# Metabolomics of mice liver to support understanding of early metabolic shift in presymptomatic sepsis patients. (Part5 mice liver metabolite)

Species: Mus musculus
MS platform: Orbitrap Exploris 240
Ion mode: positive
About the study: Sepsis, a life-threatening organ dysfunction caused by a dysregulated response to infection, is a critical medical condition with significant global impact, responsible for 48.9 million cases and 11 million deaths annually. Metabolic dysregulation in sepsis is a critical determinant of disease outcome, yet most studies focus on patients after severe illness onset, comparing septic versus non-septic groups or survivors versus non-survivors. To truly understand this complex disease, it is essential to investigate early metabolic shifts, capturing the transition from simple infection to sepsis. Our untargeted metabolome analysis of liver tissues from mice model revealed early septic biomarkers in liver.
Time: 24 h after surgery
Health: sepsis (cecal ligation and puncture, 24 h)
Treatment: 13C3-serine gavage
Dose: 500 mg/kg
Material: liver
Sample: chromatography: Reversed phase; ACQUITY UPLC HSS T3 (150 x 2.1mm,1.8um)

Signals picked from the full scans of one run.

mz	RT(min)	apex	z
772.415	6.77	2.2e5	-
384.190	6.77	2.1e5	-
550.002	6.78	1.7e6	3
660.885	6.78	1.4e6	2
564.359	6.78	1.4e6	-
472.782	6.78	1.3e6	2
530.330	6.78	1.2e6	-
613.332	6.78	8.2e5	2
500.356	6.78	6.9e5	-
571.796	6.78	5.3e5	-
639.350	6.78	5.3e5	3
864.841	6.78	4.6e5	-
796.439	6.78	4.1e5	3
810.758	6.78	3.6e5	-
803.299	6.78	3.2e5	-
474.257	6.78	3.0e5	-
782.954	6.78	2.7e5	-
590.329	6.78	2.5e5	-
117.091	6.78	2.4e5	-
707.719	6.78	2.4e5	-
577.640	6.79	1.0e6	-
572.815	6.79	8.4e5	2
654.850	6.79	7.6e5	2
796.990	6.79	6.3e5	2
676.756	6.79	4.3e5	-
676.360	6.79	4.1e5	-
603.993	6.79	3.6e5	-
865.957	6.79	3.2e5	-
607.671	6.79	3.1e5	-
572.335	6.79	3.0e5	-
782.433	6.79	2.6e5	-
401.276	6.80	1.9e6	1
677.858	6.80	1.5e6	2
306.145	6.80	1.1e6	-
435.228	6.80	1.1e6	-
617.675	6.80	1.0e6	3
531.807	6.80	7.3e5	-
529.278	6.80	5.8e5	2
711.165	6.80	5.6e5	-
423.258	6.80	5.4e5	-
710.914	6.80	5.3e5	-
707.049	6.80	3.5e5	-
780.422	6.80	3.2e5	-
616.022	6.80	2.5e5	-
752.149	6.80	2.3e5	-
490.281	6.80	2.1e5	-
689.354	6.80	2.0e5	-
352.221	6.81	2.0e6	-
813.489	6.81	1.2e6	2
565.314	6.81	9.4e5	3
364.190	6.81	8.3e5	-
643.661	6.81	7.9e5	3
835.286	6.81	6.7e5	3
295.129	6.81	6.6e5	-
835.453	6.81	6.3e5	-
500.308	6.81	6.0e5	-
799.445	6.81	3.3e5	2
340.163	6.81	3.1e5	-
799.697	6.81	3.0e5	-
859.466	6.81	2.2e5	-
839.473	6.82	1.6e6	2
847.468	6.82	1.6e6	2
608.386	6.82	8.6e5	-
627.581	6.82	7.4e5	-
627.331	6.82	6.0e5	2
836.440	6.82	6.0e5	3
716.103	6.82	4.9e5	-
697.401	6.82	4.5e5	-
686.686	6.82	3.9e5	-
687.354	6.82	3.4e5	-
495.821	6.83	1.9e6	2
316.223	6.83	1.5e6	-
696.595	6.83	1.4e6	-
696.797	6.83	1.3e6	-
498.832	6.83	1.3e6	2
338.205	6.83	1.1e6	-
673.791	6.83	7.3e5	-
604.010	6.83	7.3e5	3
870.744	6.83	7.2e5	-
188.128	6.83	6.9e5	-
652.014	6.83	6.7e5	3
603.345	6.83	6.7e5	2
407.266	6.83	6.3e5	-
673.992	6.83	6.2e5	-
489.275	6.83	5.5e5	-
433.248	6.83	5.4e5	-
696.396	6.83	5.1e5	-
773.222	6.83	4.9e5	-
399.696	6.83	4.6e5	-
803.730	6.83	4.5e5	-
841.990	6.83	4.4e5	-
870.996	6.83	3.8e5	-
185.128	6.83	3.8e5	-
698.739	6.83	3.8e5	-
803.444	6.83	3.8e5	-
748.407	6.83	2.9e5	-
867.467	6.83	2.6e5	-
631.817	6.85	1.6e6	2
302.207	6.85	1.3e6	-
854.476	6.85	1.2e6	2
290.150	6.85	1.1e6	-
569.986	6.85	1.0e6	3
714.388	6.85	8.8e5	3
387.260	6.85	7.7e5	-
652.399	6.85	7.0e5	3
648.365	6.85	6.1e5	-
534.350	6.85	5.3e5	2
474.281	6.85	5.2e5	-
95.085	6.85	5.0e5	-
793.960	6.85	4.9e5	-
522.308	6.85	4.7e5	-
795.317	6.85	4.1e5	-
763.076	6.85	4.0e5	-
673.357	6.85	3.2e5	-
153.091	6.85	2.5e5	-
417.271	6.85	2.2e5	-
799.798	6.85	2.1e5	-
668.364	6.86	1.0e6	-
668.113	6.86	9.5e5	-
890.482	6.86	5.5e5	-
324.190	6.86	5.2e5	-
403.255	6.86	5.1e5	-
549.306	6.86	5.1e5	-
635.371	6.86	4.2e5	-
793.709	6.86	3.8e5	-
794.939	6.86	3.4e5	-
425.237	6.86	3.3e5	-
571.356	6.87	1.7e6	-
683.380	6.87	1.7e6	2
320.161	6.87	1.6e6	-
172.133	6.87	1.4e6	-
521.240	6.87	1.3e6	2
350.207	6.87	1.2e6	-
472.313	6.87	9.5e5	-
883.123	6.87	8.9e5	3
741.090	6.87	8.4e5	3
504.787	6.87	8.0e5	-
155.107	6.87	7.9e5	-
662.845	6.87	7.8e5	2
226.141	6.87	6.2e5	-
806.928	6.87	6.1e5	-
662.594	6.87	5.9e5	-
372.189	6.87	4.4e5	-
700.359	6.87	4.2e5	3
807.179	6.87	3.4e5	-
173.117	6.87	3.3e5	-
703.390	6.87	3.0e5	-
480.278	6.87	3.0e5	-
868.467	6.87	2.0e5	-
403.234	6.88	1.0e6	-
435.215	6.88	9.5e5	2
556.320	6.88	9.5e5	-
505.949	6.88	9.3e5	3
413.276	6.88	7.7e5	-
781.206	6.88	7.4e5	-
721.392	6.88	7.1e5	-
607.819	6.88	5.9e5	-
809.751	6.88	5.8e5	-
703.190	6.88	5.3e5	-
805.308	6.88	5.3e5	-
758.419	6.88	5.0e5	2
805.059	6.88	4.9e5	-
608.070	6.88	4.6e5	-
767.949	6.88	4.4e5	2
810.421	6.88	4.4e5	-
617.330	6.88	4.1e5	-
661.348	6.88	3.4e5	-
625.092	6.88	3.3e5	-
708.402	6.88	3.2e5	-
109.101	6.88	3.1e5	-
594.806	6.89	1.4e6	-
465.269	6.89	1.2e6	-
582.659	6.89	1.2e6	3
575.354	6.89	1.1e6	2
571.319	6.89	1.0e6	-
741.906	6.89	8.7e5	-
737.149	6.89	7.5e5	-
878.857	6.89	7.2e5	-
736.898	6.89	6.6e5	-
761.089	6.89	6.5e5	3
718.722	6.89	6.5e5	3
873.986	6.89	5.8e5	2
763.442	6.89	5.1e5	-
571.068	6.89	5.1e5	2
703.292	6.89	4.3e5	-
407.229	6.89	4.0e5	-
781.429	6.89	3.8e5	-
919.778	6.89	3.4e5	-
316.223	6.90	1.7e6	-
696.870	6.90	1.4e6	2
708.715	6.90	1.3e6	3
267.132	6.90	1.2e6	-
200.128	6.90	1.2e6	-
613.363	6.90	8.8e5	-
741.740	6.90	8.1e5	-
819.831	6.90	4.3e5	-
805.437	6.90	3.0e5	-
373.245	6.91	1.5e6	1
722.421	6.91	1.4e6	2
592.361	6.91	1.0e6	-
